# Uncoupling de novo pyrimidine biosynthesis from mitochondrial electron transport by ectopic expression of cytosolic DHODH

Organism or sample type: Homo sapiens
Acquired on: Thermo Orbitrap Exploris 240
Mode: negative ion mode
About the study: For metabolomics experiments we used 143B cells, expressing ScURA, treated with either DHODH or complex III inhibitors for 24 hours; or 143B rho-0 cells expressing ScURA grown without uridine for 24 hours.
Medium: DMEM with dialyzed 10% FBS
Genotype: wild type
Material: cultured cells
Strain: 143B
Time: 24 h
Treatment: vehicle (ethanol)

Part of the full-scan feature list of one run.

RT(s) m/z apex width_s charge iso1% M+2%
951 475.808 2.1e5 9 - - -
951 483.795 1.0e5 6 - - -
952 224.166 2.4e5 41 - - -
952 175.960 2.2e5 8 - - -
952 494.814 1.9e5 33 - - -
952 253.217 1.7e5 5 - - -
952 102.056 1.7e5 28 - - -
952 102.064 1.1e5 21 - - -
953 380.851 4.2e5 12 - - -
953 122.968 3.5e5 4 - - -
953 454.822 3.2e5 28 - - -
953 84.009 2.0e5 10 - - -
953 117.019 1.7e5 19 - - -
953 464.817 1.7e5 10 - - -
953 560.786 1.2e5 7 - - -
954 196.939 2.1e6 23 - - -
954 420.841 1.3e5 9 - - -
954 427.857 1.3e5 19 - - -
954 185.118 1.1e5 5 - - -
955 460.830 1.6e5 13 - - -
956 226.865 3.2e5 9 - - -
956 281.161 1.9e5 13 - - -
956 82.030 1.5e5 5 - - -
957 258.913 9.6e5 38 - - -
957 106.041 4.5e5 8 - - -
957 109.041 2.4e5 8 - - -
957 143.071 1.6e5 8 - - -
957 476.803 1.3e5 11 - - -
958 78.959 3.4e5 26 - - -
958 340.858 2.2e5 29 - - -
958 260.880 1.9e5 8 - - -
959 162.960 4.6e5 10 - - -
959 324.885 3.6e5 24 - - -
959 582.768 2.1e5 12 - - -
959 165.041 1.5e5 18 - - -
959 157.123 1.4e5 13 - - -
959 674.750 1.0e5 7 - - -
960 438.848 5.0e5 19 - - -
960 255.237 1.6e5 7 - - -
960 658.776 1.1e5 12 - - -
960 131.071 1.1e5 9 - - -
962 91.022 6.4e5 180 - - -
962 432.840 3.0e5 27 - - -
962 281.249 1.7e5 50 - - -
963 636.794 2.6e5 17 - - -
963 234.894 2.2e5 40 - - -
963 74.025 1.7e5 45 - - -
963 85.029 1.4e5 18 - - -
963 234.923 1.3e5 9 - - -
964 60.986 5.0e5 6 - - -
965 630.786 2.7e5 16 - - -
965 157.087 1.2e5 21 - - -
966 196.939 1.9e6 8 - - -
966 396.860 1.3e5 15 - - -
966 60.976 1.2e5 13 - - -
967 416.866 7.2e5 50 - - -
967 61.000 5.2e5 9 - - -
967 410.858 2.7e5 25 - - -
967 608.804 1.9e5 15 - - -
967 184.961 1.3e5 26 - - -
968 61.000 5.3e5 6 - - -
968 60.986 4.1e5 5 - - -
968 171.103 2.0e5 76 - - -
968 60.968 1.4e5 11 - - -
968 432.830 1.1e5 16 - - -
970 60.992 1.7e6 8 - - -
970 212.912 3.8e5 29 - - -
970 166.994 1.1e5 23 - - -
970 185.118 9.9e4 12 - - -
971 90.971 2.5e5 63 - - -
972 61.002 1.7e5 15 - - -
972 128.997 1.3e5 16 - - -
972 128.035 1.2e5 12 - - -
973 592.830 4.1e5 19 - - -
973 85.029 1.3e5 9 - - -
973 140.978 1.3e5 13 - - -
974 156.946 1.5e6 26 - - -
975 116.929 5.3e5 5 - - -
975 162.960 4.7e5 8 - - -
975 478.840 2.6e5 10 - - -
976 78.959 4.4e5 12 - - -
976 82.030 1.4e5 6 - - -
976 237.134 2.0e5 27 - - -
978 87.009 2.5e5 8 - - -
978 163.062 2.2e5 29 - - -
979 234.936 2.3e5 17 - - -
980 89.024 3.7e5 72 - - -
980 255.237 1.8e5 31 - - -
980 410.849 1.2e5 9 - - -
982 61.012 1.4e5 10 - - -
983 269.248 1.2e5 7 - - -
984 60.986 6.7e5 14 - - -
984 61.001 4.4e5 7 - - -
984 226.864 3.4e5 7 - - -
984 432.831 1.3e5 21 - - -
985 196.939 2.0e6 5 - - -
985 98.967 2.1e5 15 - - -
985 257.240 1.9e5 17 - - -
986 297.243 1.6e5 9 - - -
986 85.029 1.4e5 12 - - -
986 93.001 1.3e5 27 - - -
988 78.959 4.4e5 7 - - -
988 185.155 1.2e5 10 - - -
988 143.071 1.1e5 9 - - -
989 83.025 7.0e5 7 - - -
989 61.000 5.6e5 5 - - -
989 82.030 2.5e5 6 - - -
990 191.020 5.5e5 57 - - -
990 84.009 1.7e5 38 - - -
990 199.134 8.4e4 8 - - -
991 636.794 1.4e5 13 - - -
991 297.244 1.2e5 20 - - -
991 276.911 1.2e5 8 - - -
992 234.923 3.0e5 64 - - -
992 372.890 2.4e5 30 - - -
992 768.794 2.1e5 37 - - -
993 196.939 2.0e6 21 - - -
993 396.860 1.8e5 11 - - -
993 253.217 1.8e5 42 - - -
994 249.885 1.7e5 10 - - -
994 293.176 1.5e5 12 - - -
994 146.025 8.6e4 7 - - -
996 156.946 1.4e6 28 - - -
996 254.929 1.9e5 12 - - -
996 102.056 1.7e5 12 - - -
996 548.854 1.5e5 17 - - -
997 724.830 2.7e5 13 - - -
998 60.986 5.4e5 4 - - -
998 116.929 4.4e5 7 - - -
998 216.925 2.4e5 54 - - -
998 669.820 1.2e5 6 - - -
998 61.012 1.2e5 11 - - -
998 115.076 9.3e4 8 - - -
1001 94.990 2.9e5 21 - - -
1001 746.812 2.5e5 22 - - -
1001 274.886 1.3e5 5 - - -
1002 614.812 3.1e5 58 - - -
1002 86.025 7.5e4 6 - - -
1003 394.884 8.9e5 75 - - -
1003 84.009 1.5e5 12 - - -
1003 570.835 1.5e5 12 - - -
1005 396.860 1.9e5 10 - - -
1006 274.882 5.6e5 41 - - -
1006 157.087 1.0e5 5 - - -
1007 60.009 1.8e6 79 - - -
1007 372.902 1.4e6 73 - - -
1007 272.924 2.0e5 11 - - -
1008 156.946 1.4e6 4 - - -
1008 570.848 6.8e5 60 - - -
1008 374.878 2.5e5 35 - - -
1009 548.866 8.7e5 53 - - -
1009 60.986 4.6e5 16 - - -
1009 394.871 2.6e5 48 - - -
1009 256.918 2.3e5 19 - - -
1009 60.981 2.2e5 33 - - -
1009 249.885 1.3e5 10 - - -
1009 102.056 1.3e5 9 - - -
1009 416.853 1.1e5 8 - - -
1010 257.240 2.0e5 4 - - -
1010 129.056 1.9e5 14 - - -
1010 248.887 1.4e5 7 - - -
1010 294.915 1.2e5 10 - - -
1011 82.030 1.8e5 24 - - -
1011 274.886 1.1e5 9 - - -
1012 83.025 4.7e5 6 - - -
1014 102.064 1.2e5 11 - - -
1015 94.992 2.2e5 29 - - -
1015 270.907 1.6e5 8 - - -
1016 196.939 1.9e6 11 - - -
1016 60.988 5.0e5 10 - - -
1016 61.004 2.9e5 9 - - -
1017 526.884 7.4e5 26 - - -
1017 214.937 4.9e5 68 - - -
1018 432.831 1.1e5 8 - - -
1018 757.800 1.0e5 6 - - -
1019 83.025 6.6e5 7 - - -
1019 61.000 4.8e5 16 - - -
1019 78.959 3.5e5 38 - - -
1019 68.014 2.5e5 5 - - -
1019 60.979 1.4e5 26 - - -
1020 647.839 2.0e5 10 - - -
1020 396.860 1.4e5 7 - - -
1020 176.961 2.2e5 50 - - -
1020 254.929 1.4e5 7 - - -
1020 272.934 1.1e5 9 - - -
1021 226.862 4.5e5 46 - - -
1021 388.867 2.2e5 48 - - -
1021 146.025 1.0e5 9 - - -
1022 60.968 1.3e5 8 - - -
1023 87.045 1.9e5 21 - - -
1023 253.217 1.9e5 37 - - -
1023 84.009 1.8e5 12 - - -
1023 297.243 1.5e5 23 - - -
1024 91.022 7.8e5 99 - - -
1024 162.960 2.3e5 6 - - -
1024 270.907 1.1e5 6 - - -
1025 86.975 3.8e5 9 - - -
1025 410.849 2.4e5 18 - - -
1025 129.056 1.9e5 37 - - -
1025 237.134 1.9e5 47 - - -
1026 230.914 2.8e5 29 - - -
1026 85.029 2.0e5 40 - - -
1026 82.030 1.6e5 21 - - -
1027 98.967 2.3e5 33 - - -
1027 166.994 1.3e5 7 - - -
1027 128.035 1.0e5 6 - - -
1028 255.237 1.7e5 10 - - -
1029 102.064 1.5e5 7 - - -
1031 184.961 1.6e5 14 - - -
1031 293.176 1.5e5 14 - - -
1033 60.999 5.8e5 6 - - -
1033 372.890 2.1e5 7 - - -
1033 94.993 1.9e5 18 - - -
1035 281.161 1.7e5 11 - - -
1036 74.025 2.3e5 39 - - -
1036 83.025 5.5e5 7 - - -
1036 106.041 4.3e5 7 - - -
1036 117.019 1.8e5 88 - - -
1036 97.041 1.5e5 7 - - -
1036 216.925 1.4e5 8 - - -
1037 109.041 3.8e5 9 - - -
1037 84.009 2.1e5 14 - - -
1037 281.249 2.1e5 53 - - -
1037 89.043 1.9e5 14 - - -
1037 394.871 1.8e5 7 - - -
1038 226.863 4.5e5 22 - - -
1039 162.960 4.7e5 7 - - -
1039 269.212 3.2e5 15 - - -
1039 438.848 2.7e5 40 - - -
1041 241.217 1.5e5 7 - - -
1043 257.240 2.4e5 28 - - -
1043 237.134 2.0e5 7 - - -
1043 185.118 1.6e5 7 - - -
1044 61.006 1.6e5 12 - - -
1048 196.939 1.5e6 35 - - -
1050 156.946 5.9e5 21 - - -
1050 294.916 1.9e5 14 - - -
1050 394.871 1.6e5 5 - - -
1051 235.121 5.1e5 21 - - -
1051 87.009 2.0e5 9 - - -
1051 184.961 1.6e5 19 - - -
1051 274.887 1.1e5 7 - - -
1052 171.103 2.3e5 50 - - -
1052 212.913 1.4e5 12 - - -
1052 298.906 1.4e5 8 - - -
1053 87.045 1.5e5 16 - - -
1054 94.981 5.3e5 30 - - -
1054 255.237 1.4e5 5 - - -
1056 89.043 1.4e5 9 - - -
1058 94.993 2.2e5 22 - - -
1058 237.134 2.2e5 24 - - -
1060 221.155 2.4e5 31 - - -
1061 74.025 2.7e5 10 - - -
1061 129.056 2.4e5 12 - - -
1061 293.176 1.7e5 8 - - -
1061 140.978 1.5e5 12 - - -
1062 60.981 2.2e5 25 - - -
1063 84.009 2.2e5 20 - - -
1063 253.217 1.7e5 12 - - -
1063 89.043 1.2e5 7 - - -
1065 292.888 1.1e5 8 - - -
1066 85.030 1.8e5 8 - - -
1066 87.009 1.5e5 14 - - -
1066 214.937 1.5e5 9 - - -
1067 80.965 4.1e5 92 - - -
1068 293.176 1.7e5 6 - - -
1069 230.914 1.3e5 7 - - -
1070 342.895 2.5e5 21 - - -
1071 185.118 1.4e5 15 - - -
1072 117.019 1.7e5 26 - - -
1074 98.967 2.0e5 14 - - -
1074 94.993 1.9e5 15 - - -
1075 94.981 6.6e5 27 - - -
1075 364.877 2.4e5 41 - - -
1076 96.970 6.5e5 74 - - -
1076 316.898 1.7e5 14 - - -
1076 89.043 1.6e5 12 - - -
1078 226.864 4.8e5 18 - - -
1079 227.202 3.1e5 21 - - -
1079 224.916 2.0e5 21 - - -
1079 312.011 1.2e5 5 - - -
1080 100.986 6.7e5 4 - - -
1080 194.906 6.2e5 6 - - -
1080 224.166 1.7e5 13 - - -
1080 400.867 1.7e5 9 - - -
1081 244.906 2.0e5 8 - - -
1081 257.240 2.0e5 16 - - -
1081 131.071 1.8e5 8 - - -
1083 87.009 1.5e5 14 - - -
1084 205.160 6.3e5 13 - - -
1086 324.885 1.6e5 10 - - -
1087 115.040 2.1e5 144 - - -
1087 87.045 1.9e5 18 - - -
1087 184.961 1.7e5 21 - - -
1087 222.915 1.6e5 9 - - -
1087 293.176 1.6e5 15 - - -
1091 60.987 7.7e5 11 - - -
1092 221.155 2.5e5 31 - - -
1094 237.134 2.2e5 8 - - -
1095 60.986 6.3e5 8 - - -
1096 196.938 8.7e5 12 - - -
1096 146.966 2.2e5 14 - - -
1096 85.030 1.9e5 12 - - -
1097 128.997 1.1e5 8 - - -
1098 228.932 1.6e6 4 - - -
1098 334.896 1.5e6 4 - - -
1098 116.929 1.4e6 5 - - -
1098 400.867 1.2e6 6 - - -
1098 194.906 1.1e6 6 - - -
1098 162.960 9.3e5 7 - - -
1098 100.986 7.4e5 6 - - -
1098 294.903 5.3e5 6 - - -
1098 268.924 4.5e5 10 - - -
1098 101.024 2.8e5 33 - - -
1098 206.950 2.4e5 15 - - -
1098 80.012 2.4e5 7 - - -
1098 157.123 1.9e5 7 - - -
1098 184.968 1.9e5 56 - - -
1098 257.240 1.7e5 16 - - -
1099 218.920 1.9e5 16 - - -
1100 61.000 8.8e5 4 - - -
1100 60.986 5.2e5 13 - - -
1101 60.996 4.9e5 13 - - -
1101 312.011 1.4e5 12 - - -
1102 102.056 1.2e5 11 - - -
1103 163.062 3.0e5 24 - - -
1103 98.967 2.0e5 12 - - -
1103 312.914 1.9e5 14 - - -
1104 171.103 2.0e5 27 - - -
1105 61.005 2.9e5 29 - - -
1105 310.878 1.9e5 14 - - -
1106 91.022 6.9e5 40 - - -
1106 129.056 1.8e5 18 - - -
1106 61.004 1.7e5 9 - - -
1107 196.939 7.7e5 13 - - -
1107 204.913 1.9e5 18 - - -
1108 140.978 3.0e5 22 - - -
1108 184.961 2.2e5 31 - - -
1108 185.118 1.2e5 11 - - -
1110 224.166 2.1e5 44 - - -
1111 162.960 5.3e5 24 - - -
1111 60.987 4.7e5 13 - - -
1111 255.237 1.8e5 10 - - -
1113 221.155 1.8e5 10 - - -
1116 131.071 2.3e5 8 - - -
1116 297.244 1.8e5 10 - - -
1118 115.040 2.1e5 36 - - -
1119 85.030 2.1e5 16 - - -
1120 87.045 1.6e5 11 - - -
1121 206.047 2.2e5 24 - - -
1121 165.041 1.7e5 9 - - -
1121 169.098 1.6e5 6 - - -
1121 264.908 1.5e5 19 - - -
1124 60.999 6.3e5 8 - - -
1125 128.997 1.6e5 23 - - -
1126 60.987 8.1e5 5 - - -
1126 182.964 6.2e5 26 - - -
1126 268.924 3.4e5 16 - - -
1126 204.913 2.8e5 9 - - -
1126 310.878 2.1e5 9 - - -
1126 98.967 1.8e5 27 - - -
1126 253.217 1.7e5 8 - - -
1127 416.841 1.8e5 12 - - -
1127 89.043 1.5e5 14 - - -
1128 87.009 1.7e5 12 - - -
1129 162.960 5.7e5 19 - - -
1129 281.249 1.9e5 5 - - -
1130 293.176 3.6e5 12 - - -
1130 174.957 5.8e5 4 - - -
1131 226.862 5.2e5 49 - - -
1132 257.240 2.5e5 22 - - -
1133 297.244 1.8e5 36 - - -
1133 74.025 1.2e5 11 - - -
1134 205.160 2.1e5 12 - - -
1134 224.166 1.9e5 13 - - -
1134 171.103 1.7e5 6 - - -
1135 60.986 6.6e5 12 - - -
1135 61.000 6.2e5 13 - - -
1135 165.041 1.7e5 7 - - -
1136 236.931 1.8e5 9 - - -
1136 185.118 1.3e5 11 - - -
1137 73.030 5.3e5 36 - - -
1137 204.913 2.2e5 20 - - -
1138 244.906 3.6e5 40 - - -
1139 60.999 6.4e5 11 - - -
1140 294.904 3.4e5 40 - - -
1141 224.916 2.7e5 17 - - -
1142 169.098 1.8e5 23 - - -
1142 253.217 1.5e5 7 - - -
1143 256.236 1.9e6 500 - - -
1143 60.995 8.8e5 11 - - -
1143 60.986 8.1e5 5 - - -
1143 350.869 2.4e5 21 - - -
1143 264.908 2.0e5 7 - - -
1144 162.960 7.3e5 20 - - -
1145 206.047 2.0e5 26 - - -
1145 85.030 1.9e5 12 - - -
1145 115.076 1.4e5 9 - - -
1146 101.024 2.1e5 25 - - -
1146 87.045 1.6e5 6 - - -
